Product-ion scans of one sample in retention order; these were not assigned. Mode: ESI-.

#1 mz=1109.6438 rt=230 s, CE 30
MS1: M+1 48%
m/z | 1049.6356 | 793.3765
RA | 1.000 | 0.068

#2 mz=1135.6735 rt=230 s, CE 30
m/z | 1075.6436
RA | 1.000

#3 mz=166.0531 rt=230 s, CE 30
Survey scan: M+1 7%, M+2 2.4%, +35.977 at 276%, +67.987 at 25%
m/z | 79.9596
RA | 1.000

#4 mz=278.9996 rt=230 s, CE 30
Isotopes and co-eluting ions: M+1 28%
m/z | 61.9916 | 61.9869
RA | 1.000 | 0.333

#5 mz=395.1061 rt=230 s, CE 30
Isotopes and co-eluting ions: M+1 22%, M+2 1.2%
m/z | 166.0527 | 106.9797 | 274.9413 | 79.9601 | 152.0326 | 59.0148 | 60.9940 | 334.9520 | 316.9429
RA | 1.000 | 0.487 | 0.422 | 0.409 | 0.329 | 0.234 | 0.189 | 0.140 | 0.091

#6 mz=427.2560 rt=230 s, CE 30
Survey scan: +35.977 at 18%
m/z | 427.2520 | 227.1315 | 383.2305 | 59.0146 | 114.0579
RA | 1.000 | 0.521 | 0.406 | 0.106 | 0.074

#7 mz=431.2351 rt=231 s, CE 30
m/z | 228.1051 | 343.1858 | 59.0165 | 114.0554
RA | 1.000 | 0.171 | 0.166 | 0.148

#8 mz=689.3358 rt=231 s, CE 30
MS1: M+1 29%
m/z | 522.2737 | 435.2586 | 435.2372 | 415.1411 | 415.1609 | 152.9993 | 689.3411 | 291.1929 | 397.1270 | 522.3065
RA | 1.000 | 0.742 | 0.627 | 0.446 | 0.390 | 0.338 | 0.287 | 0.280 | 0.218 | 0.125

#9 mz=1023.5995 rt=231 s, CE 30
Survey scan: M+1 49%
m/z | 1023.6091 | 795.3966 | 795.3492 | 769.3555 | 813.4094 | 787.3802 | 541.1892 | 152.0366
RA | 1.000 | 0.149 | 0.054 | 0.047 | 0.036 | 0.024 | 0.020 | 0.010

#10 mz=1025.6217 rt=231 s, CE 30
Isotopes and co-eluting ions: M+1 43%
m/z | 1025.6256 | 797.4209 | 769.3877 | 1023.6084 | 815.4406 | 787.3979 | 797.3860 | 541.1677 | 797.3603 | 625.3344 | 577.1774 | 815.4057 | 559.1704 | 255.2306
RA | 1.000 | 0.107 | 0.066 | 0.039 | 0.038 | 0.023 | 0.019 | 0.017 | 0.014 | 0.012 | 0.012 | 0.009 | 0.008 | 0.005

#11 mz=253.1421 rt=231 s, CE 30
m/z | 61.9890 | 174.9345
RA | 1.000 | 0.840

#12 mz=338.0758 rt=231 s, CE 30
m/z | 248.9852 | 248.9742 | 80.9656 | 59.0140 | 136.9878
RA | 1.000 | 0.857 | 0.855 | 0.557 | 0.530

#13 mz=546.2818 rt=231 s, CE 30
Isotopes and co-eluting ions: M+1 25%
m/z | 459.2556 | 152.9938 | 435.2469 | 262.0142 | 459.2327 | 78.9620
RA | 1.000 | 0.532 | 0.300 | 0.232 | 0.154 | 0.128

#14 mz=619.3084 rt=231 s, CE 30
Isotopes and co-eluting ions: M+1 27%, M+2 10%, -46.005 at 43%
m/z | 619.3138 | 575.2896 | 531.2587
RA | 1.000 | 0.278 | 0.014

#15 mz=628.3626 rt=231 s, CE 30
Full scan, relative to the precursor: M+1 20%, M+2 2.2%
m/z | 628.3651 | 598.3538 | 610.3436 | 598.3765 | 300.1636 | 610.3746
RA | 1.000 | 0.168 | 0.044 | 0.030 | 0.021 | 0.019

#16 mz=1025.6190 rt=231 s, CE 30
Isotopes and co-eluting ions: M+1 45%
m/z | 1025.6200 | 769.3933 | 787.4062 | 797.4217 | 541.1585 | 647.3257 | 559.1887 | 815.4398 | 815.4052 | 647.2948 | 541.1850 | 788.4024 | 397.1326 | 797.3860 | 647.3466 | 647.3858
RA | 1.000 | 0.048 | 0.045 | 0.042 | 0.028 | 0.026 | 0.025 | 0.025 | 0.017 | 0.017 | 0.012 | 0.011 | 0.011 | 0.008 | 0.007 | 0.007

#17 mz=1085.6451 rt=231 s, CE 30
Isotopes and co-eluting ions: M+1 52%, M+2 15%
m/z | 1025.6293
RA | 1.000

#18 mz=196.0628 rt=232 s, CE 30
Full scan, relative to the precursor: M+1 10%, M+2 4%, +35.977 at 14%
m/z | 80.9675
RA | 1.000

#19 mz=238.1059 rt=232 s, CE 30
m/z | 159.9635 | 59.0152 | 135.9677
RA | 1.000 | 0.405 | 0.246

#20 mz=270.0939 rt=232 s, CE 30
m/z | 178.0882
RA | 1.000

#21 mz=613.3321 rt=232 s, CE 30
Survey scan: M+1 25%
m/z | 613.3367 | 433.2728 | 152.9976
RA | 1.000 | 0.267 | 0.068

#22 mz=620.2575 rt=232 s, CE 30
m/z | 576.2893 | 620.2571 | 560.2230 | 295.9844 | 152.0375
RA | 1.000 | 0.427 | 0.232 | 0.169 | 0.091

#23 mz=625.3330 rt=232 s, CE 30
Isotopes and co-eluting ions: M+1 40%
m/z | 625.3426 | 625.3784 | 625.2468 | 625.2994
RA | 1.000 | 0.190 | 0.143 | 0.048

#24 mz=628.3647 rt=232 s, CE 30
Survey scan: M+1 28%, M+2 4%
m/z | 628.3679 | 598.3536 | 610.3516 | 598.3931 | 330.1704
RA | 1.000 | 0.146 | 0.052 | 0.023 | 0.012

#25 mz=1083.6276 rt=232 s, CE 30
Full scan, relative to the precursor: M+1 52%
m/z | 1023.6183
RA | 1.000

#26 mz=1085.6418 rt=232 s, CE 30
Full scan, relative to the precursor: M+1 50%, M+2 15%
m/z | 1025.6343
RA | 1.000

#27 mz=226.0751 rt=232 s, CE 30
m/z | 152.0400 | 59.0150 | 79.9580
RA | 1.000 | 0.755 | 0.365

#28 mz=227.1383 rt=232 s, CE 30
m/z | 59.0146 | 79.9575 | 153.0392 | 60.0184 | 152.0440 | 112.9836 | 138.0541 | 126.0614 | 109.0178 | 108.0456 | 69.0375 | 120.0484
RA | 1.000 | 0.485 | 0.448 | 0.358 | 0.297 | 0.171 | 0.142 | 0.135 | 0.126 | 0.125 | 0.067 | 0.044

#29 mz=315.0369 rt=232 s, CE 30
m/z | 255.2294 | 217.0035 | 173.0152 | 80.9647 | 59.0146
RA | 1.000 | 0.922 | 0.686 | 0.657 | 0.601

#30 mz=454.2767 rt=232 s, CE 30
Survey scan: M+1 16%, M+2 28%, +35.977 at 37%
m/z | 454.2820 | 368.2570 | 412.2536
RA | 1.000 | 0.772 | 0.408

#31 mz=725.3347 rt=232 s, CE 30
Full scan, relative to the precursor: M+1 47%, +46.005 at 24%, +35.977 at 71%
m/z | 725.4279 | 725.3320 | 725.3069 | 725.3530
RA | 1.000 | 0.562 | 0.375 | 0.250

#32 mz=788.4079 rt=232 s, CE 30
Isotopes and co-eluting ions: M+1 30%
m/z | 788.4265 | 788.4006
RA | 1.000 | 0.100

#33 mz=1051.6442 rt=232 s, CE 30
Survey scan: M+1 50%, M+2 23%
m/z | 1051.6466 | 229.0548
RA | 1.000 | 0.042

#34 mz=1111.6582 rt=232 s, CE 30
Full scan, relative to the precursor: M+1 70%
m/z | 1051.6483 | 1051.6238 | 1051.6932 | 813.3876 | 797.4298
RA | 1.000 | 0.424 | 0.178 | 0.096 | 0.048

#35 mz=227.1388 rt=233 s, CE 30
m/z | 59.0150 | 153.0419 | 79.9592 | 112.9915 | 96.0449 | 69.0342 | 200.0597 | 152.0408 | 138.0561 | 60.0154
RA | 1.000 | 0.956 | 0.545 | 0.389 | 0.319 | 0.271 | 0.115 | 0.100 | 0.096 | 0.063

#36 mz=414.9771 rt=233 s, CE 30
m/z | 314.9685 | 332.9848 | 175.0078 | 217.0100 | 136.9928 | 61.9910 | 59.0140
RA | 1.000 | 0.686 | 0.621 | 0.553 | 0.495 | 0.296 | 0.216

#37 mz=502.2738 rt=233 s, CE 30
m/z | 502.2765 | 217.0048 | 360.0157
RA | 1.000 | 0.701 | 0.451

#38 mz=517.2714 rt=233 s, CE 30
m/z | 374.9950 | 217.0026 | 61.9913
RA | 1.000 | 0.634 | 0.048

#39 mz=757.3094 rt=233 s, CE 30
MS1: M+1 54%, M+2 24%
m/z | 697.2827 | 599.3278 | 431.0327 | 431.0055 | 697.2256 | 355.0432 | 623.3003 | 637.2697
RA | 1.000 | 0.667 | 0.528 | 0.135 | 0.125 | 0.089 | 0.089 | 0.045

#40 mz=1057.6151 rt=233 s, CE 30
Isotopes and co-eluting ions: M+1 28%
m/z | 997.5970 | 769.3745
RA | 1.000 | 0.071

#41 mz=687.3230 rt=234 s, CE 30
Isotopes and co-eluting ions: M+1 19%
m/z | 415.1451 | 295.9883 | 397.1352 | 397.1268 | 289.1858 | 227.1810 | 89.0223 | 397.1466
RA | 1.000 | 0.185 | 0.168 | 0.153 | 0.130 | 0.069 | 0.058 | 0.046

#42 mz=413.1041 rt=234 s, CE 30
m/z | 61.9893
RA | 1.000

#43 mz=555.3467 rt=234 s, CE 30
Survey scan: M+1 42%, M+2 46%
m/z | 555.3565 | 555.3385 | 555.3041
RA | 1.000 | 0.243 | 0.216

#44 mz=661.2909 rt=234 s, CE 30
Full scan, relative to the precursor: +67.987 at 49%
m/z | 661.2988 | 661.3260
RA | 1.000 | 1.000

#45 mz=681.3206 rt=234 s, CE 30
m/z | 599.3147 | 621.2819 | 681.3140 | 621.3239 | 565.2656 | 355.0351
RA | 1.000 | 0.533 | 0.292 | 0.121 | 0.116 | 0.073

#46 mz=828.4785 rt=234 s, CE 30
m/z | 754.5828 | 798.4503 | 798.4720
RA | 1.000 | 0.942 | 0.257

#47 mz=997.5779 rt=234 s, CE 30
m/z | 997.5765 | 559.1882
RA | 1.000 | 0.065

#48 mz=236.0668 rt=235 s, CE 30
m/z | 61.9890 | 225.7913 | 225.9480 | 224.2116 | 228.9027 | 229.0609 | 223.7548 | 224.0235 | 41.9978 | 222.7850 | 222.0399 | 221.2523 | 45.9925 | 228.9569
RA | 1.000 | 0.615 | 0.378 | 0.236 | 0.190 | 0.143 | 0.141 | 0.141 | 0.130 | 0.094 | 0.094 | 0.094 | 0.064 | 0.048

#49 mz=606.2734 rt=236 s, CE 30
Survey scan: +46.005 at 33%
m/z | 546.2615 | 606.2748 | 490.2241 | 546.2837 | 262.0020 | 459.2300 | 562.3228
RA | 1.000 | 0.179 | 0.161 | 0.128 | 0.088 | 0.078 | 0.043

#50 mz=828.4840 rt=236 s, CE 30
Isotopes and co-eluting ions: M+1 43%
m/z | 828.4883 | 768.4708 | 798.4542 | 825.8442
RA | 1.000 | 0.043 | 0.026 | 0.015

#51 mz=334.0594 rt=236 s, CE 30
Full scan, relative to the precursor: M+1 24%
m/z | 260.0237 | 297.9499 | 59.0154 | 195.0864 | 108.0179 | 274.0372 | 271.9921 | 245.0233 | 165.0511 | 165.0646 | 150.0284 | 261.0091 | 180.0675 | 273.9652 | 150.0357
RA | 1.000 | 0.665 | 0.263 | 0.239 | 0.222 | 0.212 | 0.212 | 0.201 | 0.165 | 0.165 | 0.157 | 0.138 | 0.115 | 0.071 | 0.052

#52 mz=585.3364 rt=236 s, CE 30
m/z | 241.0157 | 61.9859
RA | 1.000 | 0.254

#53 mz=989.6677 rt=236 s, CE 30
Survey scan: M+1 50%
m/z | 989.6805 | 585.3450
RA | 1.000 | 0.007

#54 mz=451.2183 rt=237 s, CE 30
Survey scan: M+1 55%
m/z | 407.1849 | 145.0155 | 377.1864 | 258.1141
RA | 1.000 | 0.821 | 0.241 | 0.199

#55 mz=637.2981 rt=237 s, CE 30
m/z | 637.3068 | 245.1310 | 436.2813
RA | 1.000 | 0.214 | 0.114

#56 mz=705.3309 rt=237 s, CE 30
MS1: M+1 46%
m/z | 415.1460 | 307.1958 | 129.0513 | 307.1792 | 397.1290 | 289.1826 | 271.1665
RA | 1.000 | 0.257 | 0.133 | 0.128 | 0.078 | 0.050 | 0.048

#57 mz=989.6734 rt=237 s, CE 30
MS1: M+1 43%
m/z | 989.6848 | 858.3101
RA | 1.000 | 0.029

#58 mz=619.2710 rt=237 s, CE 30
m/z | 557.2424 | 583.2437 | 539.2229 | 601.2836 | 106.9805 | 557.2943 | 136.9973 | 566.2797 | 141.0210 | 59.0187
RA | 1.000 | 0.244 | 0.234 | 0.148 | 0.104 | 0.095 | 0.094 | 0.048 | 0.048 | 0.046

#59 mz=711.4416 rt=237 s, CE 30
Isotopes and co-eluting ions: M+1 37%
m/z | 711.4434 | 427.2712 | 600.7847 | 709.1829
RA | 1.000 | 0.016 | 0.007 | 0.005

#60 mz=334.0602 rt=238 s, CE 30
m/z | 260.0211 | 165.0567 | 225.2573 | 245.0134 | 274.0346 | 227.0046 | 223.1749 | 180.0683 | 150.0288 | 226.0204 | 226.0678 | 222.7758 | 222.9407 | 209.0527 | 225.0530 | 209.0432
RA | 1.000 | 0.226 | 0.220 | 0.214 | 0.194 | 0.147 | 0.146 | 0.131 | 0.120 | 0.118 | 0.088 | 0.088 | 0.088 | 0.085 | 0.059 | 0.042

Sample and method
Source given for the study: Galaxea fascicularis, Clavularia inflata
Acquired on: ABI Sciex 6600 TripleTOF
Preparation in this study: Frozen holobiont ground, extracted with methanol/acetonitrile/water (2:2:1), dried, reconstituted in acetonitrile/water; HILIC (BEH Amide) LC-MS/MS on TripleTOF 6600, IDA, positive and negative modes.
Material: whole coral holobiont
Treatment: control (27 °C)
Time: 72 h
Method: HILIC, negative mode
This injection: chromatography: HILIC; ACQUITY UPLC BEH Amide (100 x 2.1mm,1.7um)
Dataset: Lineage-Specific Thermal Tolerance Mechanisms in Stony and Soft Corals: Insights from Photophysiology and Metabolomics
